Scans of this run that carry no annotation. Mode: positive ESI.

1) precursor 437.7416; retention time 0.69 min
strong (>30%): 127.0858 155.0814 244.1277 283.1772 380.2305
medium (5-30%): 115.0885 126.0572 129.1015 186.1222 245.1287 252.1307 312.6776 360.7037 381.2281

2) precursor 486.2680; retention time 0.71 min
strong (>30%): 127.0854 155.0807 380.2273 409.2303
medium (5-30%): 195.1124 244.1283 252.1334 283.1743 312.1786 349.1858 360.7047 409.7331 477.2809 486.2654

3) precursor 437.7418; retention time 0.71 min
strong (>30%): 127.0853 155.0804 244.1275 283.1753 380.2286
medium (5-30%): 126.0547 129.1004 156.0831 186.1229 195.1115 252.1334 312.1780 360.7039 381.2313

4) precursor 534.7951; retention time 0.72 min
strong (>30%): 127.0853 155.0807 244.1278 252.1337 457.7574 458.2574 534.7919
medium (5-30%): 156.0814 195.1120 349.1883 360.7034 380.2292 409.2326 477.2790

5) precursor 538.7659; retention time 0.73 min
strong (>30%): 127.0859 155.0804 244.1287 538.7737
medium (5-30%): 195.1149 227.1024 245.1277 252.1357 253.1365 458.7556 461.7347 462.2438 535.7985 536.3052

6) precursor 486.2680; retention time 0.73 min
strong (>30%): 127.0857 155.0803 252.1332 380.2286 409.2306
medium (5-30%): 195.1117 244.1288 283.1754 312.1772 349.1862 360.7031 409.7319 477.2798 486.2652

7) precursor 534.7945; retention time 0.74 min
strong (>30%): 127.0858 155.0804 244.1283 252.1328 457.7556 534.7948
medium (5-30%): 126.0522 195.1116 349.1859 360.7050 380.2280 409.2314 458.2584 477.2837

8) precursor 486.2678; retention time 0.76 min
strong (>30%): 127.0859 155.0797 380.2270 409.2269
medium (5-30%): 126.0533 195.1128 244.1293 252.1331 283.1747 312.1795 360.7025 409.7315 477.2831 486.2663

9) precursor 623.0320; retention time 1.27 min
strong (>30%): 171.0784 252.1378 378.1358 393.9772 413.9820 416.0383 445.8629 478.0157 493.2101 540.0081 623.0233
medium (5-30%): 288.1028 351.9432 477.1842

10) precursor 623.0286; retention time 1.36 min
strong (>30%): 340.1123 393.9636 447.8929 458.1989 477.9936 493.2083 539.9921 623.0318
medium (5-30%): 186.9659 204.9692 269.1089 365.1396 411.9923 453.9250

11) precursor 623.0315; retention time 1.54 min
strong (>30%): 90.0557 203.0507 256.8972 477.9884 539.9944 623.0236
medium (5-30%): 212.9090 249.1007 303.9925 356.1633 393.9723 457.9796 515.1844 588.8936

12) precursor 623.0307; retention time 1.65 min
strong (>30%): 178.0663 227.9763 273.0656 298.8712 337.1170 393.9737 477.1628 481.9280 539.9954 540.0247 558.0414 623.0342
medium (5-30%): 287.9398 458.7543

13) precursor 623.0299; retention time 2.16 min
strong (>30%): 287.9411 311.9460 342.9117 363.0439 410.8185 415.9843 457.9981 540.0121 547.9269 623.0319
medium (5-30%): 233.1478 351.9536 444.7757 500.8206

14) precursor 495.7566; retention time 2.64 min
strong (>30%): 127.0851 155.0794 370.1974 418.7175 495.7559
medium (5-30%): 156.0776 241.0166 252.1373 324.0519 362.6853 400.2047 417.2037 419.2171 467.2458

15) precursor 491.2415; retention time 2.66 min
strong (>30%): 197.1019 240.1223 258.1059 297.1587 345.6873 377.1594 380.1725 439.2358 468.2686 479.2300 485.5631
medium (5-30%): 226.1215 230.1136 335.1484

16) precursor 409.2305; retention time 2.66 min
strong (>30%): 126.0528 244.1296 283.1768 312.1839 360.7034 380.2274 381.2301
medium (5-30%): 98.0549 129.1009 186.1252 223.1085 252.1347 284.1769 409.2310

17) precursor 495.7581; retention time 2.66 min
strong (>30%): 127.0838 155.0819 418.7207 419.2215
medium (5-30%): 126.0537 130.0667 188.0695 229.1242 244.1290 370.7033 399.2017 471.2293 479.2311 495.7581

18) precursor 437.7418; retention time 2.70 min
strong (>30%): 127.0857 155.0815 244.1278 283.1754 380.2283
medium (5-30%): 126.0538 129.1001 186.1225 195.1119 252.1324 312.1763 360.7033 372.2201 381.2314

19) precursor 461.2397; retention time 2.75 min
strong (>30%): 98.0615 127.0875 129.1009 155.0820 226.1167 244.1291 312.1763
medium (5-30%): 195.1105 353.1855 361.2050 370.2089 381.2337 409.7284 458.2561

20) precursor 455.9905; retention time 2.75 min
strong (>30%): 126.0548 127.0848 195.1110 244.1288 312.1787 360.7056 380.2302 409.2312
medium (5-30%): 147.0762 167.1163 226.1166 283.1747 361.2059 409.7309

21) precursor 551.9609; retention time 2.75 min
strong (>30%): 127.0859 129.1015 155.0801 157.0936 185.0885 244.1280 380.2263 468.2492 500.6011 551.9585
medium (5-30%): 186.1255 195.1151 404.7137 523.2868

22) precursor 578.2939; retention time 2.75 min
strong (>30%): 127.0861 155.0799 390.2076 487.2647 487.7682 578.2902
medium (5-30%): 110.0687 363.1664 380.1844 438.7307 477.2338 526.5996 559.2793 576.2852

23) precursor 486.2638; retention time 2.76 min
strong (>30%): 127.0854 155.0809 244.1273 252.1322 380.2288 409.2308 486.2680
medium (5-30%): 195.1115 229.1514 349.1905 360.7056 381.2291 409.7299 477.2806

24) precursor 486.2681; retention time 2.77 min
strong (>30%): 127.0854 155.0805 380.2283 409.2303
medium (5-30%): 126.0538 195.1120 244.1283 252.1344 283.1758 312.1774 349.1859 360.7039 477.2812 486.2666

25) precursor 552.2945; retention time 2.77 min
strong (>30%): 127.0851 155.0795
medium (5-30%): 126.0552 129.1000 157.0948 185.0907 195.1121 244.1296 283.1756 380.2269 404.7237 500.5949 505.2486 522.9518

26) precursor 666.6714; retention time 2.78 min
strong (>30%): 244.1279
medium (5-30%): 147.0933 358.1789 487.7654 526.8083 548.6901 558.9224 606.8392 631.9935 634.0262 651.3334 660.6503 660.9918 661.3165

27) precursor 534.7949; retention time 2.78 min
strong (>30%): 127.0858 155.0809 252.1318 457.7546 458.2580 534.7927
medium (5-30%): 195.1101 244.1277 349.1841 360.7038 380.2274 409.2289 458.7585 477.2843

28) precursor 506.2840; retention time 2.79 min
strong (>30%): 126.0534 195.1116 244.1279 360.7023 380.2287 409.2295 457.7574 506.2838
medium (5-30%): 98.0585 167.1185 409.7360 410.2326 458.2683 477.2783

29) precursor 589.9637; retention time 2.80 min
strong (>30%): 244.1270
medium (5-30%): 115.0834 127.0854 136.0620 155.0810 185.0931 209.0881 226.1179 245.1338 380.2259 472.2425 584.6154 585.3066 587.2332

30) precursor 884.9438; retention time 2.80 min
strong (>30%): 884.9440
weak (<5%): 208.1124 342.1593 558.9747 586.3081 601.3510 662.3857 722.3784 732.8699 786.1096 792.4006 876.4033 882.4476 883.4365

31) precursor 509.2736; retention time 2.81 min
strong (>30%): 244.1280 360.7027 374.1953 380.2311 382.2169 409.2300 458.2611 506.2820 506.7813
medium (5-30%): 126.0521 279.1347 312.1742 361.2090 409.7340

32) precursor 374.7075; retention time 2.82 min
strong (>30%): 127.0838 129.1032 138.0645 147.0815 155.0799 201.1212 217.0787 244.1257 254.1611 341.1797
medium (5-30%): 173.0916 185.1046 237.1346 294.1767

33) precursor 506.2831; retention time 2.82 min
strong (>30%): 126.0543 195.1148 215.1416 244.1306 312.1819 360.7055 409.2284 457.7607 506.2867
medium (5-30%): 101.0684 167.1174 279.1303 283.1757 409.7271

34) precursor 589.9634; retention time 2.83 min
strong (>30%): 157.0952 244.1283
medium (5-30%): 147.0777 155.0797 173.1287 201.1199 203.0990 215.1366 226.1253 344.1794 359.1778 360.2004 380.2292 565.3074

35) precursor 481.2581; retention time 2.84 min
strong (>30%): 127.0854 155.0806 244.1248 283.1746 339.1675 380.2282 481.2632
medium (5-30%): 157.0976 169.1379 185.0933 252.1299 381.2296 436.2127 472.2480

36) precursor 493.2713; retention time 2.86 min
strong (>30%): 127.0853 155.0796
medium (5-30%): 126.0514 156.0872 195.1141 202.1227 215.1404 227.1019 230.1160 244.1297 340.2063 423.7334 441.9078 493.2681

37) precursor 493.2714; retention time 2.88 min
strong (>30%): 127.0851 155.0808 167.1158 244.1279 493.2674
medium (5-30%): 110.0724 126.0531 129.0989 195.1193 201.1209 226.1245 263.1376 441.9079 442.2512

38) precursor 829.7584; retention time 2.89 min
strong (>30%): 829.7579
medium (5-30%): 127.0870 243.1094 244.1247 458.2604 486.7711 525.2357 600.2499 629.6598 718.0217 749.0391 826.3956 827.3552 827.4453

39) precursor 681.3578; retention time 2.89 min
strong (>30%): 155.0795 157.0987 244.1256 252.1373 380.2234 457.7568 679.2977
medium (5-30%): 486.2680 603.2911 623.3484 629.3323 677.6929 678.3486 681.3535

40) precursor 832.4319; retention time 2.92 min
strong (>30%): 829.4233 829.7567 830.0897 830.4120 832.4286
medium (5-30%): 226.1193 244.1301 457.7432 525.2448 709.3555 748.7194 749.0526 828.0532 830.7537

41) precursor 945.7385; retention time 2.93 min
strong (>30%): 943.1588 943.4758 945.7343
medium (5-30%): 600.2687 941.4666 941.9658 942.3463 942.4529 942.8098 942.9628 943.3578 943.8199 943.9791 944.1346

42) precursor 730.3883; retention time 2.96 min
strong (>30%): 244.1308
medium (5-30%): 115.0858 127.0857 155.0836 157.0990 226.0909 226.1202 245.1334 252.1364 331.1619 583.2491 600.2772 623.3625 730.3806

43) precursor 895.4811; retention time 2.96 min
strong (>30%): 600.2736 895.4850
medium (5-30%): 429.2165 454.1929 583.2429 600.3181 601.2549 625.6696 632.3495 654.1901 674.3937 752.4026 855.7009 891.4626

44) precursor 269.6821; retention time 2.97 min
strong (>30%): 110.0732
medium (5-30%): 83.0618 111.0707 112.0875 120.0848 123.0687 129.1046 175.1247 207.1230 208.1295 213.1352 225.1763 235.1226 254.1672

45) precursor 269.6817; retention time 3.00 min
strong (>30%): 110.0718 112.0887
medium (5-30%): 111.0789 120.0837 123.0456 129.1066 138.0665 138.1266 175.1227 213.1405 217.1121 225.1718 236.1223 251.1579

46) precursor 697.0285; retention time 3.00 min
strong (>30%): 244.1337
medium (5-30%): 127.0874 155.0825 226.1192 230.1584 245.1373 252.1394 266.1182 349.1962 380.2301 383.2087 407.1977 451.2386 694.3650

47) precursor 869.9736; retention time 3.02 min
strong (>30%): 869.9714
medium (5-30%): 127.0882 155.0840 252.1362 301.1530 534.6055 581.3041 601.2418 717.3811 866.4569 867.3939 867.5115 867.6799 868.3748

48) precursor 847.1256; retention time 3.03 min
strong (>30%): 244.1356 847.1140
medium (5-30%): 204.0914 284.1598 426.2000 455.1902 582.2755 600.2884 601.2861 762.9059 813.0383 844.4882 845.3864 845.4814

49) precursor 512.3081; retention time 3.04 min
strong (>30%): 215.1397 512.3044
medium (5-30%): 110.0702 129.1046 136.0776 155.0776 187.1085 216.1431 229.1519 267.1135 391.2436 391.7387 405.2378 439.1552

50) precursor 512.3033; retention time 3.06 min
strong (>30%): 215.1383 512.3023
medium (5-30%): 110.0709 116.0706 136.0740 203.1048 216.1418 231.1149 239.1243 267.1114 391.2387 396.2308 405.2289 480.2483

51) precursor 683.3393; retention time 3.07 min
strong (>30%): 127.0856 155.0808 187.1446 215.1370 455.2648
medium (5-30%): 203.1011 226.1190 244.1273 487.7685 522.0422 567.2533 576.2725 680.3393 681.4142

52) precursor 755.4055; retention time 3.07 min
strong (>30%): 526.3029 755.4079
medium (5-30%): 155.0816 230.1101 244.1300 297.1632 343.1977 398.2388 413.2112 498.3078 508.2621 527.3013 556.3159 753.2999

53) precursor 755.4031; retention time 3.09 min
strong (>30%): 526.2995 755.4013
medium (5-30%): 203.1060 230.1116 244.1297 343.1967 413.2092 509.2693 527.3077 590.0627 688.3326 752.3179 753.3151 753.3991

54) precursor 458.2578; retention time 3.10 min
strong (>30%): 215.1394 216.1432
medium (5-30%): 110.0711 112.0746 112.0873 129.1026 130.0852 159.0876 183.1428 199.1082 225.0979 226.1223 243.1354 251.1122

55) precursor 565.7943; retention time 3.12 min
strong (>30%): 291.1436 565.7916
medium (5-30%): 86.0981 127.0853 186.1261 226.1200 229.1524 243.1465 259.1502 260.1974 339.1991 509.2589 557.2839 563.3362

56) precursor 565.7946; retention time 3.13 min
strong (>30%): 291.1457 565.7935
medium (5-30%): 86.0950 129.0630 129.0986 215.1342 226.1205 229.1555 244.1243 306.1483 361.1705 555.2285 556.3055 557.2737

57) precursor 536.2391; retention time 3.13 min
strong (>30%): 104.0530 145.0959 173.0922 247.0744 247.1119 291.1443
medium (5-30%): 110.0729 120.0779 129.1010 136.0729 187.1041 219.0775 233.1114 364.1613

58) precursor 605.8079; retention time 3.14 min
strong (>30%): 229.1201 361.1472 603.3283 605.8069
medium (5-30%): 185.0965 201.1227 205.0991 227.0663 291.1435 374.2057 455.2025 463.2224 477.2505 603.8415

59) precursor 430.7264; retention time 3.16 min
strong (>30%): 201.1240 229.1172
medium (5-30%): 86.0946 110.0731 120.0767 129.0981 136.0769 184.0963 185.1644 202.1270 213.1593 215.1384 229.1527 383.1630

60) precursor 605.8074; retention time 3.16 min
strong (>30%): 129.1022 201.1228 358.1608 361.1554 512.2542 602.2939 603.2980 605.8025
medium (5-30%): 229.1133 229.1534 230.1179 383.2236 463.2218 554.2883

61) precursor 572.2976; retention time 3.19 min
strong (>30%): 229.1539 291.1444 292.1449
medium (5-30%): 116.0672 185.1644 203.1012 215.1365 230.1583 245.0802 279.0922 293.1465 442.2211 456.2350 543.2671

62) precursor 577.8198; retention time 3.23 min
strong (>30%): 215.1381 301.0713
medium (5-30%): 120.0788 166.0854 185.1629 201.1246 203.1022 213.1606 276.1334 346.1230 387.2302 519.2957 575.3106 577.8128

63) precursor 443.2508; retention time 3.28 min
strong (>30%): 187.1064 215.1369 229.1539
medium (5-30%): 112.0868 120.0782 129.1039 142.0822 152.0716 183.1481 186.1246 187.1405 197.1298 201.1181 216.1399

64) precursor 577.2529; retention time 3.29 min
strong (>30%): 301.0728
medium (5-30%): 120.0792 166.0857 185.1641 201.1186 203.1005 213.1588 215.1354 229.1175 276.1369 277.1165 294.1430 302.0733 432.1341

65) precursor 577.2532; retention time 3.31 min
strong (>30%): 166.0849 185.1629 277.1175 301.0712
medium (5-30%): 120.0795 187.0720 203.1014 213.1565 215.1392 229.1548 302.0769 350.1706 432.1320 484.2189

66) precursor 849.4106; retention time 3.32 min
strong (>30%): 849.4095
medium (5-30%): 132.1004 229.1535 348.1666 502.2535 503.2498
weak (<5%): 244.0895 244.1303 279.0972 314.1397 469.2208 639.3031 661.2986 737.3416

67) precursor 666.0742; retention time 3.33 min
strong (>30%): 230.1118 663.3552
medium (5-30%): 231.1113 263.1366 297.1545 325.1460 360.1900 438.2333 535.2827 544.7626 569.2789 569.7781 664.3494 666.0744

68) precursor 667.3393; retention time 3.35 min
strong (>30%): 230.1124 325.1493
medium (5-30%): 129.1028 169.1297 213.0860 263.1389 297.1552 298.1568 326.1511 438.2338 544.7612
weak (<5%): 86.0957 133.0621 343.1976

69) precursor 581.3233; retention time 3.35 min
strong (>30%): 279.1330
medium (5-30%): 166.0869 185.1664 187.1064 213.1564 261.1638 278.1172 280.1373 309.6900 358.2158 406.7421 432.1465 447.2278 581.3315

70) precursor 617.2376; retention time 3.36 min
strong (>30%): 166.0842 185.1642 213.1584 481.2765
medium (5-30%): 120.0790 258.1457 276.1326 277.1269 294.1436 386.2039 471.2853 485.7105 499.2928 600.3328

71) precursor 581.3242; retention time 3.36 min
strong (>30%): 279.1323
medium (5-30%): 86.0941 215.1374 229.1549 261.1614 277.1249 280.1356 309.6878 358.2123 358.7162 406.7471 442.2589 544.2729 581.3192

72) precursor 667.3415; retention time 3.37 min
strong (>30%): 230.1122
medium (5-30%): 110.0719 129.1006 167.1163 231.1145 263.1367 297.1520 325.1523 340.1703 343.1985 352.1236 438.2278 545.0340 664.8337

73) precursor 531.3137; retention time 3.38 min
strong (>30%): 199.1785 200.1391 201.1209 215.1385 229.1542 317.1773
medium (5-30%): 110.0697 159.1096 187.1056 187.1439 228.1296 287.1332 297.1516 531.3202

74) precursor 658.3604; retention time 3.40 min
strong (>30%): 279.1340 658.3583
medium (5-30%): 215.1377 280.1362 386.7247 394.2074 435.2570 435.7526 481.2865 483.7806 519.2936 519.7983 544.2787 656.3364

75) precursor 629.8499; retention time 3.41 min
strong (>30%): 279.1318 358.2159 490.7876 629.8509
medium (5-30%): 215.1364 229.1557 258.1079 280.1358 309.6911 358.7177 371.1844 389.2017 482.2302 491.2928

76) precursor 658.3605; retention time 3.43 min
strong (>30%): 279.1316 658.3599
medium (5-30%): 280.1349 338.2005 386.7246 435.2495 435.7573 481.2868 519.2991 519.8021 544.2755 578.3403 641.3209 656.3369

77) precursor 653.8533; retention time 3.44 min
strong (>30%): 279.1287 394.2051 652.3323 653.8502
medium (5-30%): 229.1156 229.1521 237.1306 263.1399 386.7328 585.3121 605.2450 605.7560 651.3420 651.3998

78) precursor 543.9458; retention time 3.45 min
strong (>30%): 188.0692 201.1220 205.0955 229.1544 301.1140 302.1315 367.1952 405.8678
medium (5-30%): 173.1259 197.1283 272.1357 363.1827 414.1998 415.2132

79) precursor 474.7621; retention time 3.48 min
strong (>30%): 120.0787 215.1360 229.1185 231.0996 279.1324 363.1940 460.2525
medium (5-30%): 159.0919 200.1372 201.1213 211.1470 213.0876 229.1530 230.1168

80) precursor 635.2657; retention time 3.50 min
strong (>30%): 132.1009 187.1085 229.1180 231.1677 285.1904 343.1618 353.1833 398.2755 412.1832 415.2521 502.2841 511.1799 560.7121 633.3582

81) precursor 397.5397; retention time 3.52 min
strong (>30%): 110.0690 146.0581 188.0698 229.1519 294.1687 333.1717 388.6906
medium (5-30%): 187.1436 205.1322 226.1192 246.1406 260.1389 315.6581 324.6638

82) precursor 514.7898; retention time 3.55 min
strong (>30%): 215.1376 229.1510 243.1331 357.1726 514.7832
medium (5-30%): 86.0932 214.1183 216.1416 229.1180 285.1363 358.1817 438.7498 460.2560 512.3228

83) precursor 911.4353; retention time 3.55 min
strong (>30%): 258.1411 541.2173 663.3363 792.3705 911.4319
medium (5-30%): 229.1543 249.1081 371.2341 534.2947 535.2855 635.3427 664.3333 793.3793 907.5046

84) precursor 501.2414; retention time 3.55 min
strong (>30%): 187.1071 229.1535
medium (5-30%): 129.1048 165.0531 173.1284 201.1246 215.1019 215.1370 216.1001 230.1589 263.1368 373.1330 443.1375 460.1673

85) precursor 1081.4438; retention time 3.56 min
strong (>30%): 755.3141 853.2985 854.3006 1081.4440
medium (5-30%): 229.1516 639.2041 656.2468 754.2319 755.2228 756.3196 757.3233 825.2961 836.2831 855.2958

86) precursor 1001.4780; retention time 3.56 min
strong (>30%): 773.3284 774.3298 1001.4760
medium (5-30%): 460.1626 559.2383 674.2627 675.2658 676.2637 745.3390 746.3264 755.3289 756.3064 775.3333
weak (<5%): 430.1846

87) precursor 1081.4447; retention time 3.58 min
strong (>30%): 755.3217 756.3199 853.2977 854.3006 1081.4463
medium (5-30%): 541.2181 639.1993 656.2618 754.2249 755.2388 757.3249 825.3079 855.3037 983.4681

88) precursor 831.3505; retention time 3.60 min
strong (>30%): 251.1021 279.0978 409.2049 422.1640 519.1790 520.1661 537.1960 700.2565 701.2629 831.3453
medium (5-30%): 295.1609 423.1601 474.1579 655.2382

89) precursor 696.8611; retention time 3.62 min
strong (>30%): 226.1188 341.1822 648.2825
medium (5-30%): 116.0686 198.1202 229.1524 244.1267 324.1513 342.1817 400.2219 445.2384 445.7407 647.7742 694.4164

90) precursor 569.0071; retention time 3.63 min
strong (>30%): 199.1779 215.1371 227.1753 229.1517 279.1322 569.0068
medium (5-30%): 86.0949 136.0722 173.0902 201.1221 216.1421 231.0992 258.1064 567.2733

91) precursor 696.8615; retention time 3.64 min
strong (>30%): 226.1165 341.1824
medium (5-30%): 136.0751 198.1194 227.1174 229.1560 324.1611 342.1848 355.1617 357.1814 389.1899 504.2474 575.8188 696.8605

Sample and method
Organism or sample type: Homo sapiens
Acquired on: maXis
This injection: clinical group: cystic fibrosis; extract: ethyl acetate and methanol; material: sputum; method: Bruker maXis Impact II, C18 reversed-phase LC-MS/MS
Study: Longitudinal CF Sputum Samples
